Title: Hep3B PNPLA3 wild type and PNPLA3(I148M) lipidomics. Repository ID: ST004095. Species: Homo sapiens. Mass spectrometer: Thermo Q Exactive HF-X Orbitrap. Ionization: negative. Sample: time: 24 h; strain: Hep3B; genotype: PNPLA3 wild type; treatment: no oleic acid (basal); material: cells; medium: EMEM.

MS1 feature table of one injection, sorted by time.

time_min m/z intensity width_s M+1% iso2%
13.23 941.4869 6.1e4 7 - -
13.23 1564.1524 5.8e4 13 - -
13.23 211.0972 5.5e4 11 - -
13.23 748.6169 4.5e4 18 - -
13.23 773.6402 4.2e4 12 - -
13.23 485.4199 3.8e4 7 - -
13.24 856.5279 1.8e5 12 52 22
13.24 1529.1335 1.8e5 7 54 -
13.24 1379.8409 1.8e5 7 94 -
13.24 214.1346 1.4e5 195 - -
13.24 834.6023 1.2e5 18 - -
13.24 1044.8563 7.9e4 11 - -
13.24 715.6132 7.5e4 24 - -
13.24 1512.0916 5.0e4 4 - -
13.24 1597.1192 4.9e4 8 - -
13.24 1017.8371 4.5e4 13 - -
13.24 737.6704 4.2e4 7 - -
13.24 827.5193 3.9e4 11 - -
13.26 843.5423 2.3e5 12 54 -
13.26 1486.0850 1.8e5 5 105 52
13.26 1502.1159 1.5e5 7 80 40
13.26 1008.4730 8.6e4 7 - -
13.26 1616.1826 6.5e4 10 81 -
13.26 800.4981 5.9e4 6 - -
13.27 815.6045 2.0e5 21 19 -
13.27 946.5011 1.2e5 11 54 -
13.27 826.5017 1.1e5 8 - -
13.27 830.6850 9.3e4 11 - -
13.27 727.6009 5.1e4 20 - -
13.27 1508.0699 4.4e4 5 - -
13.29 731.5431 2.7e5 12 - -
13.29 1192.7563 2.0e5 6 47 -
13.29 853.6439 1.6e5 15 55 -
13.29 742.4773 1.5e5 8 - -
13.29 830.5007 9.3e4 18 56 -
13.29 1596.1173 6.4e4 12 - -
13.29 765.5274 6.2e4 6 - -
13.29 224.8800 3.8e4 11 - -
13.30 940.4874 1.2e5 9 - -
13.30 821.5670 8.2e4 16 - -
13.30 1034.5537 6.6e4 22 - -
13.30 1028.5373 6.0e4 19 - -
13.30 742.1496 5.7e4 6 - -
13.30 961.5533 5.2e4 21 - -
13.30 831.0313 4.3e4 20 - -
13.32 1221.7847 9.4e4 7 - -
13.33 915.5983 2.2e5 7 42 -
13.33 966.5663 1.6e5 23 55 -
13.33 214.4478 9.0e4 9 - -
13.33 901.5848 6.5e4 8 - -
13.33 751.5342 5.1e4 22 - -
13.35 869.5623 6.3e4 6 - -
13.35 239.0923 5.1e4 77 - -
13.35 1025.5569 4.1e4 5 - -
13.36 811.5804 9.8e4 14 73 -
13.36 800.5575 5.8e4 9 - -
13.36 1008.5389 5.5e4 29 - -
13.36 690.5307 4.3e4 5 - -
13.36 918.5550 3.5e4 6 - -
13.38 777.6370 1.7e5 12 50 -
13.38 842.5919 1.3e5 18 - -
13.38 957.5692 1.3e5 6 46 -
13.38 214.4510 6.3e4 7 - -
13.38 747.5662 5.9e4 23 - -
13.38 841.6271 5.7e4 15 - -
13.38 622.5416 5.2e4 6 - -
13.38 1035.5579 4.5e4 15 - -
13.38 595.3254 4.5e4 9 - -
13.38 1030.8772 4.1e4 11 - -
13.38 1102.5407 3.8e4 14 - -
13.38 935.5398 3.5e4 15 - -
13.38 218.8775 3.4e4 8 - -
13.39 840.5719 1.6e5 15 - -
13.39 1345.7975 5.6e4 7 100 -
13.39 873.6706 5.1e4 11 - -
13.39 315.2539 3.4e4 42 - -
13.39 359.0710 3.4e4 19 - -
13.41 877.5820 9.7e4 9 - -
13.41 862.5984 6.8e4 16 69 -
13.42 842.5335 8.4e4 6 - -
13.42 822.5278 7.5e4 9 37 -
13.42 910.5190 3.8e4 6 - -
13.43 830.6856 4.8e4 8 - -
13.43 844.5356 3.9e4 37 - -
13.43 869.6099 3.9e4 15 - -
13.45 1150.7479 1.3e5 7 66 26
13.45 645.4500 4.7e4 25 52 -
13.47 212.9788 2.9e5 269 - -
13.47 1353.8255 2.2e5 7 73 33
13.48 629.4813 6.3e4 6 41 -
13.48 1009.5422 3.4e4 14 - -
13.50 697.4684 6.1e4 9 36 -
13.50 848.5439 4.8e4 10 56 -
13.51 1030.7053 1.2e5 6 64 21
13.51 1454.8734 9.1e4 6 89 42
13.51 951.6254 3.5e4 6 - -
13.53 860.5605 7.9e4 10 - -
13.53 904.6208 6.4e4 7 55 -
13.53 362.9413 3.4e4 14 - -
13.56 704.5236 1.2e5 7 43 -
13.56 906.6225 9.3e4 17 55 -
13.56 786.6115 7.0e4 9 51 -
13.56 1248.8024 6.1e4 5 - -
13.56 250.9645 5.2e4 59 - -
13.56 1192.7173 4.9e4 5 59 -
13.56 1247.7990 4.8e4 6 - -
13.57 723.4863 5.8e4 9 45 -
13.59 1066.6730 9.8e4 7 44 26
13.59 655.4962 9.0e4 8 - -
13.59 611.4893 4.0e4 7 - -
13.60 1251.7938 2.1e5 6 72 32
13.60 326.1876 3.6e4 64 - -
13.62 824.5437 9.7e4 36 71 -
13.62 763.5688 8.2e4 17 - -
13.62 610.5416 6.1e4 7 48 -
13.62 749.4999 3.9e4 5 - -
13.62 678.5292 3.4e4 5 - -
13.63 874.6095 1.3e5 7 58 -
13.63 860.5463 1.2e5 5 55 -
13.63 681.5123 4.7e4 9 - -
13.63 928.5325 4.3e4 7 - -
13.63 656.5012 3.5e4 8 - -
13.65 898.5151 1.1e5 9 50 -
13.65 568.5313 8.3e4 7 45 -
13.65 941.6126 7.7e4 6 49 -
13.65 1034.4879 4.2e4 9 - -
13.65 762.3833 3.8e4 9 - -
13.65 212.9987 3.5e4 35 - -
13.66 1464.8938 2.2e5 7 89 45
13.66 904.5302 2.1e5 9 55 23
13.66 972.5184 9.6e4 9 54 -
13.66 912.5958 7.7e4 13 - -
13.66 966.5003 6.3e4 7 61 -
13.66 882.5423 5.1e4 9 77 -
13.66 768.1700 4.6e4 10 - -
13.66 852.5159 4.1e4 7 - -
13.66 774.8027 4.0e4 6 - -
13.66 853.5269 3.8e4 7 - -
13.66 1022.5524 3.7e4 19 - -
13.66 362.8755 3.5e4 49 - -
13.66 1102.4754 3.5e4 6 - -
13.68 841.6463 1.7e5 20 56 26
13.68 762.5658 1.7e5 21 - -
13.68 214.4464 7.5e4 15 - -
13.68 1040.5053 4.8e4 10 61 -
13.68 768.1499 3.9e4 7 - -
13.69 798.5275 2.2e5 10 41 -
13.69 884.6304 1.1e5 17 - -
13.69 859.6211 9.2e4 14 - -
13.69 1004.6912 3.5e4 6 - -
13.71 866.5160 7.0e4 9 63 -
13.71 950.6094 5.3e4 14 59 -
13.71 986.5640 3.7e4 9 - -
13.71 277.1445 3.5e4 31 - -
13.72 992.5828 7.8e4 15 - -
13.72 759.5716 4.6e4 17 - -
13.72 860.4978 3.7e4 12 - -
13.74 726.5453 2.7e5 11 59 16
13.74 807.5755 2.0e5 8 33 -
13.74 924.5949 2.0e5 19 55 25
13.74 894.6240 4.6e4 29 61 -
13.75 886.5810 2.5e5 23 53 -
13.75 788.5827 1.9e5 18 34 -
13.77 954.5673 7.3e4 20 68 -
13.77 1367.8401 5.8e4 8 85 47
13.77 667.5137 3.8e4 42 - -
13.79 903.5984 1.6e5 6 64 -
13.79 913.5983 4.6e4 21 - -
13.79 993.5849 3.4e4 25 - -
13.80 793.5803 2.6e5 14 - -
13.80 1133.7034 7.8e4 10 56 23
13.80 1180.7582 5.0e4 7 70 -
13.80 1329.8021 4.8e4 5 80 -
13.80 888.5818 4.3e4 22 - -
13.81 818.5356 9.7e4 8 - -
13.83 822.5984 5.0e4 10 - -
13.83 886.5203 4.7e4 6 - -
13.86 819.5358 4.8e4 9 - -
13.88 1014.7101 2.3e5 6 53 18
13.88 841.5797 2.2e5 11 40 -
13.88 1480.8891 2.0e5 7 86 41
13.88 848.5426 1.3e5 8 50 -
13.88 594.5472 7.1e4 5 46 -
13.88 962.6792 7.0e4 7 57 -
13.88 662.5346 4.9e4 6 64 -
13.88 916.5306 4.5e4 5 - -
13.88 1506.8669 3.6e4 5 71 -
13.89 838.5978 1.1e5 18 54 -
13.89 724.5210 8.9e4 6 47 -
13.89 1247.3082 3.7e4 6 117 -
13.91 600.5130 2.7e5 7 43 34
13.91 627.5320 2.1e5 7 43 9
13.91 1218.7325 6.2e4 7 61 -
13.91 702.5442 6.0e4 17 53 -
13.91 1104.7412 5.0e4 6 - -
13.91 749.5009 4.7e4 6 - -
13.91 888.6772 4.3e4 9 60 -
13.92 866.5912 3.0e5 12 51 -
13.92 564.5360 2.5e5 7 36 -
13.92 244.9851 1.3e5 524 - -
13.94 868.6059 1.5e5 15 48 -
13.95 264.9343 7.7e4 64 - -
13.97 368.9616 4.3e4 21 - -
13.98 514.8931 3.4e4 32 - -
13.98 1227.7398 3.4e4 6 59 -
14.00 1050.6780 1.4e5 7 55 25
14.00 765.5850 8.5e4 23 - -
14.01 1303.7864 1.2e5 6 70 34
14.01 224.8799 4.8e4 33 - -
14.01 520.9102 4.8e4 28 - -
14.01 218.8776 4.1e4 36 - -
14.01 1341.8258 3.9e4 10 87 -
14.03 271.0160 2.2e5 32 - -
14.05 228.9054 1.9e5 26 - -
14.05 216.8792 7.1e4 33 - -
14.05 868.6532 6.2e4 8 63 -
14.05 929.6134 5.2e4 6 60 -
14.05 692.5459 5.0e4 6 57 -
14.05 214.4502 4.8e4 18 - -
14.06 862.6088 2.1e5 8 57 38
14.06 764.5807 1.7e5 22 - -
14.06 212.9105 1.2e5 30 - -
14.06 232.9863 1.2e5 33 - -
14.06 718.5389 3.9e4 23 - -
14.08 384.9353 2.1e5 30 9 -
14.08 316.9478 9.4e4 59 - -
14.08 904.6196 7.5e4 7 55 -
14.08 452.9226 4.3e4 28 - -
14.09 988.6943 2.0e5 6 56 23
14.09 753.5771 1.8e5 14 45 -
14.09 1159.7196 1.3e5 12 70 25
14.09 446.9056 6.3e4 23 - -
14.09 348.9540 3.9e4 34 - -
14.11 685.5893 1.3e5 16 59 -
14.11 924.5294 5.3e4 8 48 -
14.11 275.0764 4.5e4 44 - -
14.11 202.9391 3.6e4 36 - -
14.12 862.5588 3.0e5 7 53 -
14.12 329.0326 1.9e5 59 - -
14.12 930.5467 1.1e5 7 59 -
14.12 998.5341 6.2e4 6 57 -
14.12 726.5460 5.6e4 9 52 -
14.12 862.6611 4.1e4 7 - -
14.12 242.9944 4.0e4 30 - -
14.12 356.1439 3.8e4 26 - -
14.12 1126.7476 3.7e4 8 - -
14.12 1291.8260 3.6e4 5 - -
14.14 730.5649 1.2e5 7 45 -
14.14 777.5491 9.9e4 26 - -
14.14 719.5862 7.0e4 38 - -
14.14 1097.8605 6.6e4 17 - -
14.14 294.9514 5.5e4 32 - -
14.14 359.0709 4.3e4 37 - -
14.14 1076.8883 3.9e4 36 - -
14.14 230.9313 3.7e4 38 - -
14.14 992.5159 3.7e4 6 - -
14.15 662.5738 1.1e5 8 47 -
14.15 811.5818 8.3e4 36 - -
14.15 752.5615 8.2e4 8 - -
14.15 972.5187 7.4e4 8 - -
14.15 221.8784 4.7e4 31 - -
14.17 891.5970 3.0e5 8 60 19
14.17 1397.8514 1.6e5 7 91 38
14.17 845.5934 1.5e5 4 49 -
14.17 816.6118 9.2e4 23 - -
14.17 629.4435 5.1e4 48 52 -
14.17 792.6089 3.5e4 24 - -
14.18 904.5304 1.9e5 7 46 -
14.18 859.5839 1.6e5 18 54 -
14.18 843.5929 1.1e5 32 - -
14.18 736.5855 7.9e4 70 - -
14.18 430.0691 5.1e4 30 - -
14.18 1040.5050 4.9e4 7 53 -
14.18 853.5787 4.1e4 15 - -
14.18 1034.4880 4.0e4 7 72 -
14.18 1108.4911 3.5e4 5 - -
14.20 1024.6614 2.1e5 7 59 24
14.20 1095.8532 2.0e5 34 - -
14.20 865.5800 1.9e5 6 - -
14.20 778.6362 1.0e5 80 - -
14.20 898.5142 9.3e4 7 58 -
14.20 737.5809 6.8e4 31 48 -
14.20 973.5205 5.9e4 6 - -
14.20 1351.8471 5.9e4 7 102 -
14.20 966.5003 5.4e4 7 55 -
14.20 882.5427 4.6e4 8 51 -
14.20 549.2976 4.1e4 26 - -
14.22 1164.7628 2.0e5 7 77 38
14.22 1464.8943 1.6e5 7 76 46
14.22 1075.8851 4.2e4 21 - -
14.23 653.5480 1.1e5 6 41 -
14.23 378.9184 7.2e4 36 - -
14.23 204.9399 5.8e4 37 - -
14.23 847.6065 4.1e4 7 - -
14.23 314.1123 4.1e4 38 - -
14.23 991.6575 3.8e4 7 - -
14.24 897.6318 1.2e5 13 - -
14.24 750.5309 9.8e4 9 49 -
14.24 590.5513 9.2e4 6 - -
14.24 1196.7876 6.7e4 7 96 -
14.24 932.6392 3.7e4 16 - -
14.26 626.5284 1.2e5 6 54 28
14.26 769.6240 5.5e4 13 - -
14.26 842.6298 3.8e4 9 - -
14.26 933.6438 3.5e4 9 - -
14.28 756.5547 2.8e5 8 50 -
14.28 844.6082 2.4e5 14 52 34
14.28 826.6407 1.4e5 10 60 -
14.28 234.9292 4.6e4 38 - -
14.29 840.6138 1.7e5 19 - -
14.29 898.6355 7.9e4 10 - -
14.29 1367.8406 5.8e4 6 99 -
14.30 674.4847 5.1e4 36 - -
14.30 676.5562 4.8e4 4 - -
14.30 486.9968 4.5e4 29 - -
14.32 939.6051 7.1e4 17 - -
14.32 956.5596 6.0e4 5 - -
14.32 950.5425 4.1e4 5 - -
14.32 230.9859 3.9e4 17 - -
14.33 871.6163 2.4e5 22 55 13
14.33 888.5736 2.3e5 6 63 15
14.33 841.6177 7.9e4 21 - -
14.33 1468.8899 6.8e4 10 84 -
14.33 918.6151 4.7e4 16 - -
14.35 1261.8143 2.6e5 7 68 34
14.35 868.6111 1.3e5 12 52 -
14.35 916.6093 1.1e5 11 - -
14.35 754.6200 7.4e4 6 - -
14.35 934.6535 5.1e4 17 - -
14.35 886.5592 3.6e4 5 - -
14.35 294.9820 3.4e4 20 - -
14.37 688.5884 8.2e4 6 39 -
14.38 838.5583 2.6e5 11 53 -
14.38 786.5274 1.3e5 7 42 -
14.38 645.1498 4.9e4 8 - -
14.38 496.4819 4.0e4 26 - -
14.38 907.6264 3.8e4 8 - -
14.39 908.6386 3.2e5 21 70 17
14.39 1266.8117 9.6e4 11 39 -
14.39 1185.7350 8.7e4 17 74 -
14.39 767.6087 6.5e4 5 - -
14.39 482.3355 4.4e4 11 - -
14.41 221.1543 6.2e4 19 - -
14.41 956.6100 6.0e4 5 - -
14.42 818.5894 2.1e5 23 48 -
14.42 1138.7467 1.3e5 9 103 36
14.42 906.5449 7.8e4 7 - -
14.42 900.5381 4.2e4 6 - -
14.44 926.6101 2.0e5 16 63 -
14.44 481.3321 1.6e5 18 - -
14.44 942.5666 1.5e5 13 46 -
14.44 1265.8090 1.3e5 11 - -
14.44 473.2824 1.2e5 22 - -
14.44 499.4353 1.2e5 31 - -
14.44 727.6470 9.1e4 25 - -
14.44 796.5666 9.0e4 9 55 -
14.44 555.4981 8.4e4 25 - -
14.44 454.4346 8.3e4 43 - -
14.44 1555.2127 7.7e4 7 98 -
14.44 985.6164 7.3e4 9 84 -
14.44 825.6439 7.1e4 18 - -
14.44 992.6370 4.8e4 17 - -
14.45 743.6042 1.6e5 21 - -
14.45 948.5167 1.6e5 9 59 -
14.45 1506.1448 1.3e5 6 94 44
14.45 1558.1766 6.2e4 8 - -
14.45 994.5959 5.0e4 10 - -
14.45 581.1371 4.6e4 5 - -
14.45 539.5042 4.5e4 12 - -
14.47 924.6494 2.0e5 18 31 -
14.47 1490.1149 1.8e5 7 103 48
14.47 828.5163 1.2e5 9 81 -
14.47 738.6695 9.9e4 8 - -
14.47 750.5133 8.9e4 6 - -
14.47 936.5495 8.1e4 16 - -
14.47 1010.5535 7.4e4 17 - -
14.47 1512.0965 7.3e4 4 - -
14.47 1016.5051 7.1e4 11 - -
14.47 302.8279 6.9e4 10 - -
14.47 1010.4905 6.2e4 11 - -
14.47 1600.1509 6.1e4 9 126 -
14.48 1532.1620 2.9e5 9 88 36
14.48 942.5011 1.3e5 9 65 -
14.48 744.9332 1.3e5 10 42 -
14.48 991.6341 9.4e4 18 - -
14.48 829.5960 8.7e4 14 - -
14.48 926.5234 6.6e4 10 - -
14.48 1594.1985 6.6e4 14 124 -
14.48 208.1519 6.2e4 11 - -
14.48 903.6039 6.0e4 11 - -
14.48 280.9830 5.8e4 89 - -
14.48 680.5469 5.4e4 10 - -
14.48 551.5410 4.1e4 13 - -
14.50 795.6360 3.1e5 16 42 21
14.50 917.6141 2.7e5 8 45 -
14.50 1096.8560 1.6e5 18 58 -
14.50 214.4467 1.5e5 13 - -
14.50 799.6097 1.4e5 83 - -
14.50 920.6442 1.1e5 8 - -
14.50 861.6328 1.1e5 17 - -
